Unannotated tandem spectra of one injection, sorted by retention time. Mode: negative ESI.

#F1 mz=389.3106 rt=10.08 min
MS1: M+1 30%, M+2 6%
176.948 327
329.281 422
329.292 999
330.290 319

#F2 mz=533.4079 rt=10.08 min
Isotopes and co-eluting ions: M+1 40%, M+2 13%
126.906 33
473.385 999
474.387 327
475.387 74

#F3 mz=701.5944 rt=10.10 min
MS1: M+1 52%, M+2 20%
641.572 999
642.574 398
643.574 153

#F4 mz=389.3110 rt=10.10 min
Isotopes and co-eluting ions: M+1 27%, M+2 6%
329.287 999
330.289 153

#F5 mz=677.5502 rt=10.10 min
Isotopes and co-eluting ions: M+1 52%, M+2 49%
126.905 999

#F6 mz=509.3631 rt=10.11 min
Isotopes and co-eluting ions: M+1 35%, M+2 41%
363.178 666
433.261 999

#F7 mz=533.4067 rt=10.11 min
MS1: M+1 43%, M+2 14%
126.906 46
473.385 999
474.388 403
475.384 68

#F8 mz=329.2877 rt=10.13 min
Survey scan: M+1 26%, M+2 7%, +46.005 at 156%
283.265 103
284.266 54
311.281 69
312.281 37
313.260 31
329.288 999

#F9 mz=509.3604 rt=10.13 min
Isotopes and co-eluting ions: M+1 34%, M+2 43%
364.187 999
490.347 714

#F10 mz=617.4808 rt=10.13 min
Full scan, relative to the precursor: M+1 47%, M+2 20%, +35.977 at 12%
126.903 266
254.177 93
283.266 164
285.278 109
363.185 842
364.183 88
531.369 695
532.374 181
556.524 93
601.452 999
602.447 233
617.483 359

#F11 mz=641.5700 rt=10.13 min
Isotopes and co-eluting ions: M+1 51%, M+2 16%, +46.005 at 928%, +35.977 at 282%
126.904 403
161.101 679
283.262 320
309.267 263
309.280 340
311.294 359
641.569 999

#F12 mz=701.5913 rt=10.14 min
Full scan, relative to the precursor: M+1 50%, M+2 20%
641.572 999
642.576 519
643.572 151

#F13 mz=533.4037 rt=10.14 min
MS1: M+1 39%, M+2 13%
126.905 43
473.384 999
474.388 436
475.384 89

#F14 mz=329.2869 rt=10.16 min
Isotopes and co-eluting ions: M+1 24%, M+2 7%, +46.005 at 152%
193.780 29
283.265 101
311.279 57
313.258 52
314.259 35
329.288 999

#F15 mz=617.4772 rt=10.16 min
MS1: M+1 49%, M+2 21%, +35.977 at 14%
126.903 224
283.264 150
363.186 999
364.188 413
365.184 135
531.371 709
532.373 467
533.380 197
566.285 141
601.450 470
601.483 141
602.457 404
617.481 254

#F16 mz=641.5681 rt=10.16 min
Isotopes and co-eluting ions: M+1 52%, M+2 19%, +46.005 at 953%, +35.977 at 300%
126.902 207
161.099 469
309.281 373
562.384 166
641.571 999

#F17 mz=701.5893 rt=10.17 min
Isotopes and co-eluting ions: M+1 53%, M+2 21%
312.287 47
641.572 999
642.574 575
643.575 155

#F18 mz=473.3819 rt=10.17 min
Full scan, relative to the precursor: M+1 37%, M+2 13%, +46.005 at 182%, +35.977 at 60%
219.086 87
473.383 999

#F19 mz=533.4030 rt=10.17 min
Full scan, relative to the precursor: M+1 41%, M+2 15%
126.904 99
473.385 999
474.387 414
475.388 99

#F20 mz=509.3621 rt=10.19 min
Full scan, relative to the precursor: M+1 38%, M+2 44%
110.022 366
126.904 386
138.056 999
363.186 732
509.364 564

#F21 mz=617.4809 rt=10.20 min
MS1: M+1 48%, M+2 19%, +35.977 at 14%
126.905 214
284.268 125
363.185 999
364.186 387
531.371 874
532.377 315
533.369 143
601.451 711
602.446 449
603.441 232
617.478 407

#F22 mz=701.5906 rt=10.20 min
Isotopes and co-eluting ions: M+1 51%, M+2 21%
312.290 63
641.572 999
642.575 516
643.572 178

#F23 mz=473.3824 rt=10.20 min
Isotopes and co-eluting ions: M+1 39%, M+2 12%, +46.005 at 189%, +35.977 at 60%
219.088 116
457.352 119
473.385 999

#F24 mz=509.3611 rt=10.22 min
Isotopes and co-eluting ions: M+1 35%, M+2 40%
138.056 999
336.338 473
363.181 516
433.260 634

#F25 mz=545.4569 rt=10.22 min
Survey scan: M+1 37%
126.904 712
170.844 374
191.116 434
216.834 495
221.155 999
233.154 704
275.167 652
485.429 339
488.385 678
489.385 339

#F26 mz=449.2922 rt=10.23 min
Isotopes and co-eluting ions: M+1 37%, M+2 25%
253.214 78
363.185 999
364.188 308
433.264 467
434.267 232

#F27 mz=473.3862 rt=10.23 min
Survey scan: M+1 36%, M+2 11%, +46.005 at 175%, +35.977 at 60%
112.984 79
164.035 94
219.087 219
387.270 94
388.276 159
457.353 140
473.386 999

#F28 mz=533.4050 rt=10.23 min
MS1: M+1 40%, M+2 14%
126.905 70
473.385 999
474.387 361
475.386 63

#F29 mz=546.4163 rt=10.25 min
172.842 296
176.033 92
216.835 90
467.230 109
488.387 149
546.417 999

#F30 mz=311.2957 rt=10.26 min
310.279 580
311.176 322
311.296 999

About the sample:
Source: Asparagopsis taxiformis
Instrument: Bruker timsTOF
Study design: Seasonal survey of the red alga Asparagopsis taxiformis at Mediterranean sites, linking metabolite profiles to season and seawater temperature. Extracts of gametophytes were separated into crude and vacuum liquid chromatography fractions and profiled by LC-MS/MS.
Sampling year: 2021
Material: gametophyte thalli
Time: Fall
Sample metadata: month: 10
Project: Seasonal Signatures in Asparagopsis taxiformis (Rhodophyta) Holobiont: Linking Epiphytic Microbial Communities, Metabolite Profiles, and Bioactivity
